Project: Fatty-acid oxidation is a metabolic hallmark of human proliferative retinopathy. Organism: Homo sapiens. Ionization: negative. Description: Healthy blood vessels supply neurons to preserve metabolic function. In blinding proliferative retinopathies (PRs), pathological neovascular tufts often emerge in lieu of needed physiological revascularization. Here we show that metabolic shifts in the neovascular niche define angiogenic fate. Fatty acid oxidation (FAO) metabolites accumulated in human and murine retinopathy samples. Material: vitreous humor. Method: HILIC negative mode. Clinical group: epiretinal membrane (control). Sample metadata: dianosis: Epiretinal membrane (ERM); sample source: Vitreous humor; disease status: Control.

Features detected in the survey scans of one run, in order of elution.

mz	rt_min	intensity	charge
141.001	1.32	1.9e5	-
113.055	1.33	1.7e6	1
78.967	1.33	2.5e5	-
83.014	1.33	4.3e5	-
115.921	1.33	2.9e5	-
147.066	1.34	1.7e5	-
227.068	1.34	3.2e5	-
112.048	1.34	2.9e5	-
103.015	1.34	2.0e5	-
163.054	1.34	1.8e5	-
208.091	1.34	1.7e5	-
119.017	1.35	1.3e6	-
135.066	1.35	8.4e5	-
78.967	1.35	2.7e5	-
103.040	1.35	2.2e5	-
233.046	1.35	2.1e5	-
202.072	1.35	4.0e5	-
143.035	1.35	2.8e5	-
119.035	1.35	4.0e5	-
246.081	1.35	3.5e5	-
96.977	1.35	3.0e5	-
124.012	1.35	1.9e5	-
163.007	1.36	6.1e5	-
145.051	1.36	2.6e5	-
161.046	1.36	8.8e5	-
113.049	1.36	5.4e5	-
195.088	1.36	2.5e5	-
174.041	1.36	2.3e5	-
78.967	1.36	2.2e5	-
163.054	1.37	2.6e5	-
276.120	1.37	1.6e5	-
281.055	1.37	7.7e5	-
157.123	1.37	4.7e5	-
283.052	1.37	2.8e5	-
176.976	1.37	1.7e5	-
132.996	1.37	1.7e5	-
193.072	1.38	4.3e5	-
305.099	1.38	2.5e5	-
207.051	1.38	1.7e5	-
83.014	1.39	3.7e5	-
175.037	1.39	3.1e5	-
308.074	1.39	2.7e5	-
225.025	1.39	2.4e5	-
71.014	1.39	1.1e6	-
221.085	1.39	1.9e5	-
171.139	1.39	1.6e5	-
100.934	1.40	1.7e6	-
265.075	1.40	2.3e5	-
131.035	1.40	6.1e5	1
84.009	1.40	2.7e5	-
113.055	1.41	1.8e6	-
129.031	1.41	4.1e5	-
199.038	1.41	1.1e6	-
321.102	1.42	2.6e5	-
293.055	1.42	2.3e5	-
353.128	1.42	5.3e5	1
163.054	1.42	2.8e5	-
143.035	1.42	2.8e5	-
201.035	1.43	4.0e5	-
119.035	1.43	5.3e5	-
109.996	1.43	4.0e5	-
163.056	1.43	2.3e5	-
339.112	1.44	6.6e5	-
371.138	1.44	3.5e5	-
253.093	1.44	3.0e5	-
151.040	1.44	1.1e6	1
224.086	1.45	1.3e6	-
121.030	1.45	1.8e5	-
181.018	1.45	2.5e5	-
125.036	1.46	5.8e5	-
224.027	1.46	2.2e5	-
123.012	1.46	1.4e6	-
285.119	1.46	2.4e5	-
83.014	1.46	2.0e5	-
150.002	1.46	1.8e5	-
225.087	1.47	2.3e5	-
224.032	1.48	3.0e5	-
143.035	1.48	3.8e5	-
163.067	1.48	2.6e5	-
121.051	1.49	1.3e6	-
239.078	1.49	1.6e5	-
257.078	1.49	8.5e5	-
233.155	1.49	6.8e5	1
245.064	1.49	4.4e5	-
100.934	1.49	1.2e6	-
147.030	1.49	7.1e5	-
241.039	1.49	4.7e5	-
212.061	1.49	3.7e5	-
283.078	1.49	3.0e5	-
163.055	1.50	2.3e5	-
185.043	1.50	3.8e5	-
83.014	1.50	2.7e5	-
163.055	1.50	2.2e5	-
175.037	1.50	1.7e5	-
267.091	1.50	1.6e5	-
131.035	1.51	7.7e5	-
142.066	1.51	6.5e5	-
301.006	1.51	3.0e5	-
141.001	1.51	2.1e5	-
258.056	1.51	2.0e5	-
332.074	1.51	1.6e5	-
153.017	1.51	1.6e5	-
257.070	1.52	1.6e5	-
256.059	1.52	5.4e5	1
210.070	1.52	1.8e5	-
119.035	1.53	8.7e5	-
264.160	1.53	6.7e5	1
71.014	1.53	1.7e6	-
143.035	1.53	7.8e5	-
142.066	1.53	7.1e5	-
76.970	1.54	1.1e6	-
222.098	1.54	6.0e5	-
214.079	1.54	3.6e5	-
111.020	1.54	1.2e6	-
212.086	1.54	8.7e5	-
119.017	1.54	5.6e5	-
233.078	1.55	2.4e5	-
119.035	1.56	1.1e6	-
123.012	1.56	1.3e6	-
153.017	1.56	3.9e5	-
187.059	1.56	2.5e5	-
175.035	1.56	1.7e5	-
76.970	1.57	1.1e6	-
245.129	1.57	2.6e5	-
142.066	1.57	7.2e5	1
137.036	1.57	4.4e5	-
83.014	1.57	2.6e5	-
114.028	1.57	2.2e5	-
211.082	1.57	1.9e5	-
125.024	1.57	1.8e5	-
305.055	1.57	1.7e5	-
269.078	1.57	1.6e5	-
212.061	1.58	3.5e5	-
100.040	1.58	1.9e5	-
129.019	1.58	1.7e5	-
186.056	1.58	1.7e6	-
142.066	1.59	7.1e5	1
153.017	1.59	4.3e5	-
123.012	1.60	1.5e6	-
152.065	1.60	6.5e5	-
143.046	1.60	2.6e5	-
131.035	1.60	1.1e6	-
100.934	1.60	1.0e6	-
90.986	1.60	9.9e5	-
220.083	1.60	2.3e5	-
157.123	1.61	5.0e5	-
83.014	1.61	2.7e5	-
193.018	1.61	1.8e5	-
141.001	1.61	1.8e5	-
119.035	1.61	1.4e6	-
94.981	1.62	1.7e6	-
153.017	1.63	5.6e5	-
127.001	1.63	6.6e5	-
125.024	1.63	2.5e5	-
76.970	1.64	1.0e6	-
83.014	1.64	2.5e5	-
123.012	1.65	1.4e6	-
87.009	1.65	6.3e5	-
85.029	1.67	1.3e6	-
306.058	1.67	6.5e5	-
302.045	1.67	3.5e5	-
110.025	1.67	2.2e5	-
214.082	1.67	4.7e5	-
279.039	1.68	1.6e6	-
200.057	1.68	3.2e5	-
303.084	1.68	2.8e5	-
125.024	1.68	3.7e5	-
212.089	1.68	3.3e5	-
141.001	1.68	1.8e5	-
212.065	1.69	8.6e5	-
95.014	1.69	6.2e5	-
85.029	1.69	1.5e6	-
130.944	1.69	7.6e5	-
281.036	1.69	5.6e5	-
423.126	1.69	2.7e5	-
107.035	1.70	3.0e5	-
83.014	1.70	2.8e5	-
127.001	1.70	6.9e5	-
212.061	1.70	4.0e5	-
238.039	1.70	2.3e5	-
72.017	1.70	2.2e5	-
87.009	1.71	9.8e5	-
213.075	1.71	5.2e5	-
83.014	1.71	2.9e5	-
280.042	1.71	1.7e5	-
90.986	1.71	7.7e5	-
212.067	1.72	9.2e5	-
264.073	1.73	1.6e5	-
97.029	1.74	2.4e5	-
212.059	1.75	1.8e5	-
178.088	1.75	1.7e5	-
217.048	1.76	1.1e6	-
83.014	1.76	5.4e5	-
249.977	1.76	2.6e5	-
95.014	1.77	1.5e6	-
100.934	1.77	1.4e6	-
125.024	1.77	1.0e6	-
153.017	1.77	9.5e5	-
369.121	1.77	5.1e5	-
84.009	1.77	1.8e5	-
